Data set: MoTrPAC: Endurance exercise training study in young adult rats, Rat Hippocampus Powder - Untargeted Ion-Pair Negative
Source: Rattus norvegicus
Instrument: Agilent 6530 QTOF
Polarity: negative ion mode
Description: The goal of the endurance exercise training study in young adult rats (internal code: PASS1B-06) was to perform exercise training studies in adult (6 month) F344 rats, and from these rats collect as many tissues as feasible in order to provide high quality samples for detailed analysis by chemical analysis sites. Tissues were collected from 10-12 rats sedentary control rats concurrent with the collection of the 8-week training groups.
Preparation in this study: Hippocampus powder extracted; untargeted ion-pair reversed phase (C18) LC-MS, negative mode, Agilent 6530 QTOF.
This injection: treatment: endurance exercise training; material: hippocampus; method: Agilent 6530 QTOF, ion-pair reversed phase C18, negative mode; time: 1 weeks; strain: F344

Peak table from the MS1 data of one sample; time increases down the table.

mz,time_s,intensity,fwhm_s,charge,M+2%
1112.266,91,2.7e3,8,1,-
810.164,91,2.6e3,11,1,-
1072.136,91,2.5e3,13,-,-
806.071,91,2.4e3,15,1,-
486.079,91,2.0e3,17,-,-
989.137,91,1.4e3,12,-,-
1134.246,91,1.3e3,8,-,-
1148.125,91,1.1e3,14,-,-
1191.173,92,4.1e3,13,-,-
627.098,92,4.0e3,13,1,-
314.029,92,2.6e3,15,-,-
1108.172,92,1.9e3,13,-,-
669.144,92,1.6e3,8,-,-
318.987,92,1.6e3,18,-,-
1114.182,92,1.4e3,12,-,-
324.082,92,1.3e3,11,-,-
1128.055,92,1.2e3,14,-,-
1009.108,92,1.1e3,13,-,-
1104.077,92,1.1e3,14,-,-
649.080,92,9.9e2,16,-,-
985.123,92,9.8e2,14,-,-
746.136,93,3.6e3,13,-,-
303.013,93,3.4e3,20,-,-
606.119,93,3.0e3,11,1,-
1088.107,93,2.6e3,15,-,-
967.153,93,1.8e3,13,-,-
943.075,93,1.6e3,11,-,-
1110.088,93,1.6e3,16,1,-
1084.091,93,1.3e3,14,1,64
1169.190,94,4.4e3,11,1,-
601.021,94,3.3e3,14,-,-
883.059,94,3.2e3,13,1,16
925.106,94,3.0e3,15,1,23
1127.144,94,3.0e3,9,1,-
643.069,94,2.7e3,14,-,-
1064.025,94,1.5e3,13,-,-
969.070,94,1.5e3,17,-,-
1008.107,95,3.9e3,10,-,-
726.070,95,3.7e3,12,-,-
1066.124,95,3.0e3,12,-,-
742.040,95,2.8e3,16,1,-
1165.097,95,2.3e3,11,1,-
239.937,95,2.3e3,18,-,-
931.117,95,2.2e3,13,-,-
790.098,95,1.7e3,17,-,-
174.041,95,1.6e3,13,-,-
802.057,95,1.3e3,16,-,-
953.101,95,1.1e3,16,-,-
1062.026,95,1.1e3,15,-,-
173.009,95,1.0e3,11,-,-
1122.047,95,1.0e3,12,-,-
986.126,96,3.2e3,13,1,-
1149.126,96,3.1e3,12,1,-
460.004,96,2.8e3,17,-,-
889.069,96,2.2e3,11,-,-
481.989,96,1.4e3,15,-,-
618.988,96,1.3e3,15,-,-
1106.078,96,1.2e3,15,-,-
867.089,97,3.3e3,12,-,-
1024.077,97,2.2e3,13,1,-
947.088,97,2.1e3,16,1,-
1030.091,97,2.1e3,13,1,-
781.992,97,1.1e3,12,-,-
901.026,97,1.1e3,15,-,-
1144.027,97,1.1e3,16,-,-
1089.113,97,9.6e2,11,1,-
585.050,98,3.4e3,15,-,-
1187.077,98,2.1e3,10,1,-
1046.059,98,2.1e3,13,1,-
607.033,98,1.9e3,17,-,-
1171.110,98,1.8e3,14,-,-
982.993,98,1.8e3,49,-,-
1068.045,98,1.6e3,11,-,-
955.973,98,1.4e3,47,-,-
1052.071,98,1.3e3,13,-,-
965.057,98,1.3e3,14,-,-
1193.090,98,1.2e3,11,-,-
1094.120,98,1.2e3,16,-,-
911.054,98,1.1e3,11,-,-
921.010,98,9.7e2,14,-,-
748.053,99,2.5e3,7,-,-
466.014,99,2.4e3,12,-,-
764.023,99,2.3e3,15,-,-
383.097,99,2.3e3,8,-,-
905.040,99,2.2e3,13,1,-
1126.055,99,1.1e3,14,-,-
949.004,99,1.1e3,13,-,-
623.004,100,2.0e3,17,-,-
927.023,100,1.5e3,17,-,-
786.004,100,1.4e3,15,-,-
542.002,100,1.4e3,7,-,-
942.996,100,1.3e3,14,-,-
629.017,100,1.2e3,8,-,-
923.008,100,1.1e3,15,-,-
770.037,100,1.1e3,18,-,-
779.993,100,1.1e3,17,-,-
987.040,100,1.0e3,12,-,-
1150.032,100,1.0e3,13,-,-
1084.009,101,1.3e3,10,-,-
824.040,101,1.2e3,16,-,-
1090.024,101,1.0e3,13,-,-
243.063,102,2.4e3,10,-,-
1148.037,102,1.1e3,10,-,-
644.986,102,1.1e3,22,-,-
1051.947,102,1.1e3,39,-,-
807.985,103,1.0e3,8,-,-
488.011,105,1.1e3,10,-,-
222.081,105,1.1e3,13,-,-
230.047,107,2.2e3,9,-,-
319.077,107,2.2e3,5,-,-
118.928,107,9.4e2,7,-,-
148.044,108,2.5e3,9,-,-
111.021,108,2.2e3,11,-,-
375.135,108,1.9e3,6,-,-
117.929,108,1.6e3,12,-,-
588.000,109,1.1e3,7,-,-
194.906,109,1.0e3,27,-,-
470.040,110,1.7e3,10,-,-
477.068,110,1.5e3,7,-,-
565.991,110,1.0e3,17,-,-
388.036,111,1.5e3,10,-,-
233.021,111,1.3e3,7,-,-
474.971,111,1.2e3,20,-,-
158.940,111,1.1e3,10,-,-
478.984,112,1.5e3,10,-,-
146.966,112,1.1e3,17,-,-
562.988,112,1.0e3,19,-,-
570.016,112,9.7e2,10,-,-
116.972,112,9.7e2,10,-,-
59.015,113,1.1e3,19,-,-
143.991,113,1.1e3,10,-,-
299.006,114,1.1e3,18,-,-
141.017,115,2.0e3,14,-,-
621.002,116,1.2e3,20,-,-
1033.987,116,9.9e2,34,-,-
982.019,117,1.4e3,57,-,-
656.954,117,1.1e3,9,-,-
590.940,118,9.6e2,8,-,-
414.977,119,1.5e3,11,-,-
451.042,120,2.3e3,8,-,-
234.956,120,2.3e3,12,-,-
508.939,120,1.1e3,11,-,-
479.008,121,2.4e3,12,-,-
480.986,121,1.5e3,23,-,-
220.009,121,1.5e3,11,-,-
490.992,121,1.4e3,6,-,-
315.003,121,1.1e3,9,-,-
588.959,121,1.1e3,7,-,-
456.996,121,1.1e3,23,-,-
592.938,121,9.9e2,13,-,-
293.052,122,2.8e3,8,-,-
533.048,122,1.4e3,8,-,-
375.021,122,1.4e3,12,-,-
539.007,122,1.4e3,11,-,-
375.052,122,1.2e3,7,-,-
561.009,122,1.1e3,8,-,-
397.007,123,3.2e3,11,1,-
234.974,123,1.6e3,21,-,-
321.019,123,1.5e3,10,-,-
408.991,123,1.3e3,5,-,-
672.947,123,1.2e3,12,-,-
473.019,123,1.2e3,6,-,-
632.958,123,1.1e3,13,-,-
250.973,123,1.0e3,6,-,-
496.977,124,1.9e3,12,-,-
490.964,124,1.7e3,10,-,-
638.973,124,1.6e3,18,-,-
654.966,124,1.1e3,8,-,-
412.998,124,1.0e3,10,-,-
463.013,125,2.3e3,13,-,-
545.014,125,1.2e3,18,-,-
558.970,125,1.1e3,9,-,-
374.993,125,1.1e3,21,-,-
566.991,125,1.0e3,6,-,-
590.951,125,9.6e2,8,-,-
556.971,126,1.7e3,19,-,-
381.010,126,1.2e3,19,-,-
180.067,131,4.2e3,8,-,-
415.148,131,1.5e3,8,-,-
458.102,131,1.5e3,9,-,-
573.135,131,1.4e3,4,-,-
486.222,131,1.3e3,9,-,-
491.133,132,2.0e3,9,-,-
250.952,132,1.9e3,10,-,-
409.130,132,1.8e3,9,-,-
562.207,132,1.7e3,6,-,-
480.200,132,1.4e3,7,-,-
568.224,132,1.3e3,4,-,-
612.187,132,1.3e3,8,-,-
420.057,132,1.3e3,9,-,-
497.149,132,1.2e3,7,-,-
354.083,132,1.2e3,6,-,-
639.297,132,1.2e3,5,-,-
627.145,132,1.1e3,6,-,-
333.143,133,1.9e3,7,-,-
236.004,133,1.7e3,11,-,-
530.185,133,1.4e3,6,-,-
289.184,133,1.3e3,5,-,-
304.102,133,1.2e3,8,-,-
212.091,134,2.4e3,15,-,-
